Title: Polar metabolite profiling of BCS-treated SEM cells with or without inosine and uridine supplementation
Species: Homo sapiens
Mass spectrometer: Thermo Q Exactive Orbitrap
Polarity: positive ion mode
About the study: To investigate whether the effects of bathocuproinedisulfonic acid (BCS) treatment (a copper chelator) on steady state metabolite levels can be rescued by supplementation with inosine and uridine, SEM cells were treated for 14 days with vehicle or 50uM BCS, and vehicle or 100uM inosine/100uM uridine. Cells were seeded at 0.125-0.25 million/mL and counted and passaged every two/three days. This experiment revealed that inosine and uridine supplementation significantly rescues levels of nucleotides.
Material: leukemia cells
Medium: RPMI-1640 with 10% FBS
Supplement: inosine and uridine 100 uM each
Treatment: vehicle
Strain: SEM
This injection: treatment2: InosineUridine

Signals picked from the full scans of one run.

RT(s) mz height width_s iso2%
138 258.170 8.6e5 15 -
138 211.096 8.1e5 10 -
138 237.169 7.7e5 14 -
138 170.154 6.2e5 8 -
138 402.233 4.9e5 7 -
138 411.222 4.8e5 9 -
138 228.159 4.8e5 43 -
138 315.264 4.4e5 13 -
138 285.094 4.1e5 85 -
138 155.107 3.8e5 20 -
140 358.207 5.9e5 8 -
140 327.201 5.5e5 6 -
140 239.139 5.2e5 31 -
140 183.102 4.5e5 18 -
140 245.138 3.8e5 15 -
140 331.002 2.6e5 6 -
141 384.222 5.4e5 12 -
141 206.075 3.2e5 8 -
142 193.144 7.2e5 20 -
142 224.164 3.6e5 15 -
142 117.091 2.7e5 10 -
142 197.154 2.5e5 8 -
143 195.077 6.0e5 15 -
143 822.634 3.6e5 37 -
143 538.520 2.8e5 28 -
143 457.303 2.7e5 5 -
144 287.232 6.7e5 21 -
144 202.144 4.2e5 13 -
144 740.522 2.3e5 10 -
145 632.412 3.8e5 21 -
145 131.085 2.6e5 58 -
145 186.113 2.5e5 9 -
145 638.572 2.4e5 6 -
146 314.180 5.2e5 18 -
146 135.102 4.1e5 15 -
146 192.059 3.4e5 10 -
146 167.107 3.3e5 13 -
146 91.054 2.7e5 15 -
148 330.336 4.1e5 24 -
148 355.721 3.1e5 6 -
148 211.133 2.5e5 8 -
149 358.367 7.2e5 54 -
149 169.086 4.7e5 29 -
149 123.080 3.8e5 43 -
149 156.138 3.5e5 21 -
150 172.133 5.1e5 43 -
150 196.097 3.0e5 14 -
150 598.299 2.6e5 14 -
151 133.086 6.3e5 23 -
151 151.087 5.2e5 14 -
151 194.081 4.5e5 13 -
151 605.550 2.8e5 22 -
151 187.096 2.8e5 15 -
152 192.159 7.6e5 14 -
152 137.071 3.1e5 9 -
152 762.524 2.6e5 12 -
152 190.050 2.6e5 38 -
152 74.096 2.5e5 9 -
153 822.034 3.7e5 9 -
153 618.067 3.5e5 18 -
153 628.536 3.3e5 12 -
153 366.075 2.9e5 7 -
153 882.603 2.8e5 9 -
153 812.543 2.4e5 12 -
155 87.399 6.8e5 7 -
155 153.091 4.4e5 23 -
155 177.112 3.9e5 21 -
155 125.096 3.4e5 22 -
155 589.052 3.3e5 15 -
155 771.488 2.7e5 12 -
155 801.619 2.7e5 17 -
155 736.575 2.5e5 9 -
156 212.149 4.8e5 17 -
156 895.569 3.3e5 10 -
156 534.858 3.2e5 9 -
156 559.700 3.1e5 21 -
156 875.574 2.8e5 10 -
156 793.556 2.8e5 21 -
156 586.362 2.8e5 14 -
156 490.831 2.8e5 15 -
156 705.950 2.8e5 8 -
156 674.285 2.6e5 5 -
156 702.564 2.4e5 17 -
156 840.571 2.3e5 8 -
156 661.423 2.2e5 10 -
156 612.555 2.2e5 8 -
157 417.020 7.4e5 18 -
157 609.399 4.1e5 15 -
157 587.387 3.8e5 12 -
157 742.983 3.5e5 8 -
157 632.742 3.3e5 14 -
157 135.080 3.3e5 31 -
157 836.544 2.9e5 16 -
157 721.591 2.8e5 24 -
157 438.378 2.5e5 16 -
157 814.557 2.4e5 14 -
158 253.128 6.3e5 18 -
158 727.964 3.8e5 6 -
158 529.682 3.8e5 15 -
158 468.818 3.7e5 8 -
158 705.525 3.6e5 21 -
158 603.727 3.6e5 10 -
158 754.535 3.2e5 23 -
158 702.499 3.2e5 13 -
158 190.097 3.1e5 12 -
158 689.955 3.0e5 10 -
158 776.553 2.8e5 41 -
158 87.735 2.6e5 44 -
158 548.504 2.4e5 40 -
159 866.036 4.5e5 8 -
159 872.993 4.3e5 12 -
159 457.304 4.0e5 20 -
159 342.190 3.8e5 14 -
159 478.965 3.7e5 21 -
159 270.154 3.7e5 18 -
159 798.597 3.3e5 40 -
159 720.551 3.2e5 25 -
159 730.573 2.9e5 14 -
159 840.643 2.9e5 15 -
159 746.527 2.9e5 14 -
159 874.058 2.7e5 15 -
159 713.949 2.7e5 14 -
159 299.161 2.6e5 17 -
159 690.539 2.5e5 16 -
159 731.605 2.4e5 22 -
159 435.315 2.3e5 13 -
159 638.571 2.2e5 8 -
159 438.971 2.2e5 9 -
160 124.112 4.9e5 22 -
160 448.987 4.4e5 12 -
160 962.622 3.3e5 14 -
160 784.489 3.2e5 12 -
160 115.075 2.5e5 17 -
161 142.123 9.0e5 23 -
161 343.187 4.0e5 12 -
161 487.801 3.8e5 13 -
161 444.379 3.6e5 43 -
161 571.687 3.5e5 18 -
161 771.607 3.4e5 29 -
161 152.107 3.2e5 20 -
161 650.436 3.2e5 15 -
161 150.128 2.6e5 35 -
163 89.060 5.1e5 30 -
163 469.293 3.1e5 16 -
163 104.070 2.7e5 37 -
164 138.091 3.4e5 15 -
164 91.054 2.9e5 17 -
164 315.122 2.9e5 13 -
164 557.680 2.7e5 9 -
164 368.263 2.5e5 8 -
165 130.086 4.4e5 18 -
165 270.103 4.2e5 41 -
165 513.654 3.8e5 16 -
165 110.024 3.5e5 10 -
165 423.274 2.9e5 13 -
165 272.222 2.5e5 9 -
165 233.174 2.2e5 7 -
166 368.720 5.4e5 13 -
166 298.096 3.4e5 15 -
166 225.196 3.4e5 14 -
166 136.112 2.9e5 31 -
166 651.899 2.9e5 16 -
166 370.279 2.8e5 16 -
166 496.806 2.6e5 14 -
166 192.138 2.4e5 15 -
166 335.222 2.0e5 9 -
166 255.159 1.9e5 7 -
167 377.734 6.3e5 14 -
167 474.291 3.9e5 14 -
167 346.706 3.7e5 14 -
167 528.329 3.6e5 15 -
167 355.721 3.5e5 9 -
167 912.535 3.1e5 9 -
167 147.092 2.4e5 24 -
167 326.253 2.1e5 7 -
168 355.063 4.9e5 21 -
168 609.387 4.1e5 12 -
168 255.185 2.8e5 10 -
168 371.326 2.7e5 10 -
168 541.333 2.4e5 13 -
168 155.107 2.2e5 15 -
168 100.076 2.1e5 16 -
170 336.109 3.6e5 12 -
170 126.055 2.5e5 21 -
170 312.114 2.2e5 13 -
170 175.148 2.1e5 20 -
170 582.304 2.0e5 6 -
170 211.133 2.0e5 10 -
171 181.159 2.8e5 13 -
171 158.154 2.8e5 58 -
172 163.133 4.3e5 15 -
172 214.144 2.3e5 15 -
172 736.574 2.1e5 14 -
172 202.144 1.6e5 10 -
173 206.066 4.8e5 12 -
173 201.160 3.2e5 12 -
173 433.283 3.1e5 9 -
173 395.399 2.5e5 30 -
173 163.148 2.5e5 9 -
173 840.642 2.1e5 36 -
173 749.622 1.6e5 7 -
174 203.175 4.6e5 16 -
174 156.102 4.0e5 24 -
174 213.168 3.6e5 13 -
174 128.107 3.3e5 39 -
174 389.257 3.1e5 8 -
174 89.071 2.5e5 6 -
174 128.071 2.3e5 14 -
174 314.181 1.8e5 8 -
175 294.054 6.3e5 17 -
175 411.222 2.5e5 7 -
175 139.075 2.3e5 20 -
175 422.977 2.3e5 14 -
175 123.092 1.8e5 12 -
176 384.222 3.3e5 13 -
176 244.154 1.7e5 20 -
176 799.519 1.6e5 17 -
178 171.113 6.8e5 83 -
178 209.102 5.7e5 23 -
178 461.358 5.0e5 47 -
178 243.099 3.0e5 18 -
178 764.493 2.7e5 15 -
178 721.505 2.5e5 40 -
178 325.102 2.4e5 16 -
178 367.196 2.1e5 7 -
178 719.540 2.0e5 20 -
178 781.554 1.9e5 18 -
178 836.543 1.7e5 9 -
178 538.519 1.5e5 8 -
179 874.057 2.6e5 8 -
179 124.039 2.4e5 13 -
179 468.317 2.3e5 6 -
179 234.133 2.3e5 25 -
179 219.057 2.3e5 40 -
179 279.058 2.2e5 8 -
179 676.440 2.1e5 15 -
179 167.093 2.0e5 10 -
179 170.154 2.0e5 12 -
179 283.078 2.0e5 44 -
179 777.505 1.8e5 23 -
179 135.101 1.6e5 13 -
179 793.555 1.6e5 37 -
180 482.905 4.9e5 15 -
180 313.102 4.4e5 14 -
180 730.573 2.0e5 35 -
181 846.903 6.0e5 17 24
181 139.050 3.7e5 24 -
181 174.112 3.4e5 41 -
181 852.044 3.0e5 18 -
181 487.005 2.6e5 23 -
181 240.086 2.4e5 20 -
181 681.482 2.0e5 20 -
181 377.262 1.8e5 15 -
181 609.398 1.7e5 7 -
181 733.481 1.7e5 12 -
181 711.969 1.6e5 10 -
181 735.961 1.6e5 6 -
182 653.427 4.9e5 17 -
182 192.087 2.6e5 6 -
182 188.092 2.5e5 16 -
182 874.569 2.3e5 20 -
182 422.337 1.4e5 14 -
183 121.040 3.4e5 23 -
183 261.130 3.1e5 10 -
184 217.070 2.1e5 11 -
184 722.508 1.6e5 17 -
186 446.003 4.8e5 52 -
186 804.485 1.9e5 22 -
186 480.949 1.5e5 16 -
187 446.019 3.4e5 45 -
187 445.927 2.2e5 24 -
187 808.519 1.8e5 10 -
187 783.475 1.6e5 11 -
187 343.187 1.6e5 8 -
187 146.117 1.4e5 21 -
188 139.087 2.2e5 18 -
188 542.671 1.8e5 14 -
188 421.760 1.8e5 15 -
188 740.462 1.4e5 14 -
188 212.149 1.3e5 9 -
188 370.279 1.2e5 11 -
189 449.968 8.8e5 39 -
189 195.076 6.8e5 21 -
189 213.087 5.4e5 40 -
189 202.180 4.1e5 22 -
189 446.228 3.8e5 17 -
189 137.071 3.2e5 22 -
189 868.509 2.5e5 16 -
189 781.460 2.3e5 17 -
189 133.076 2.3e5 20 -
189 420.319 1.3e5 16 -
189 795.571 1.1e5 5 -
190 693.408 3.9e5 17 -
190 111.493 2.5e5 45 -
190 214.090 1.8e5 46 -
190 447.941 1.7e5 36 -
190 245.065 1.6e5 10 -
190 379.249 1.6e5 9 -
190 312.114 1.5e5 86 -
190 731.605 1.3e5 7 -
191 314.180 1.6e5 22 -
193 125.090 1.9e5 26 -
193 450.973 1.8e5 9 -
193 180.175 1.8e5 13 -
193 190.050 1.4e5 13 -
193 565.362 1.4e5 13 -
194 302.050 2.4e5 13 -
194 438.378 2.2e5 39 -
194 371.315 1.7e5 13 -
194 542.336 1.6e5 10 -
194 72.050 1.6e5 32 -
194 563.345 1.4e5 10 -
194 609.388 1.3e5 9 -
195 87.399 2.8e5 6 -
195 377.734 2.2e5 14 -
195 471.071 2.0e5 15 -
195 190.107 1.3e5 34 -
195 258.073 1.3e5 11 -
196 428.951 3.6e5 28 -
196 517.305 1.8e5 11 -
196 203.103 1.8e5 21 -
196 521.337 1.7e5 17 -
197 71.939 3.3e5 44 -
197 176.071 1.4e5 13 -
197 153.091 1.1e5 15 -
198 184.097 1.9e5 30 -
198 477.309 1.5e5 13 -
198 156.065 1.5e5 11 -
198 222.122 1.4e5 15 -
198 281.139 1.3e5 11 -
199 841.947 7.9e5 43 -
199 152.071 2.9e5 18 -
199 548.504 1.6e5 21 -
199 627.533 1.5e5 24 -
199 446.037 1.4e5 16 -
199 172.141 1.3e5 13 -
199 314.146 1.3e5 21 -
199 557.345 1.1e5 9 -
201 491.983 5.7e5 129 -
201 445.733 2.9e5 26 -
201 368.264 1.3e5 9 -
201 771.606 1.0e5 22 -
202 175.148 1.4e5 25 -
202 780.551 1.3e5 24 -
202 247.088 1.3e5 32 -
202 277.200 1.3e5 10 -
202 830.541 1.1e5 6 -
203 231.097 2.4e5 20 -
203 246.114 1.3e5 20 -
203 822.634 1.1e5 35 -
204 255.043 6.9e5 6 -
204 101.071 6.8e5 13 -
204 414.029 5.3e5 17 -
204 202.107 4.6e5 49 -
204 73.076 4.0e5 6 -
204 842.951 3.4e5 29 -
204 344.117 3.4e5 28 -
204 337.031 2.9e5 5 -
204 112.087 2.4e5 14 -
204 140.082 2.4e5 21 -
204 214.071 2.0e5 36 -
204 150.055 1.5e5 16 -
204 336.023 1.3e5 34 -
204 751.544 1.2e5 10 -
204 166.097 1.2e5 13 -
204 395.994 1.1e5 14 -
204 87.734 9.2e4 25 -
204 84.284 9.2e4 7 -
205 445.725 2.7e5 40 -
205 367.004 2.1e5 23 -
205 414.051 1.8e5 6 -
205 353.324 1.4e5 10 -
205 90.547 1.4e5 20 -
205 767.575 1.3e5 10 -
205 708.487 1.2e5 53 -
205 398.976 1.1e5 10 -
205 328.109 1.0e5 10 -
206 186.076 5.1e5 23 -
206 446.226 2.6e5 22 -
206 95.060 1.7e5 20 -
206 164.055 1.6e5 15 -
206 243.099 1.2e5 12 -
206 692.556 9.7e4 25 -
206 457.302 9.4e4 22 -
207 218.138 5.8e5 21 -
207 235.007 5.4e5 13 -
207 168.065 3.3e5 24 -
207 537.192 1.3e5 53 -
207 216.159 1.1e5 13 -
207 681.482 1.1e5 13 -
207 81.045 1.0e5 6 -
207 138.055 9.7e4 13 -
209 131.034 5.5e5 13 -
209 245.095 2.0e5 37 -
209 171.076 1.6e5 20 -
209 147.080 1.1e5 74 -
210 650.467 1.7e5 57 -
210 241.027 1.5e5 8 -
210 253.128 1.4e5 16 -
210 309.126 1.3e5 13 -
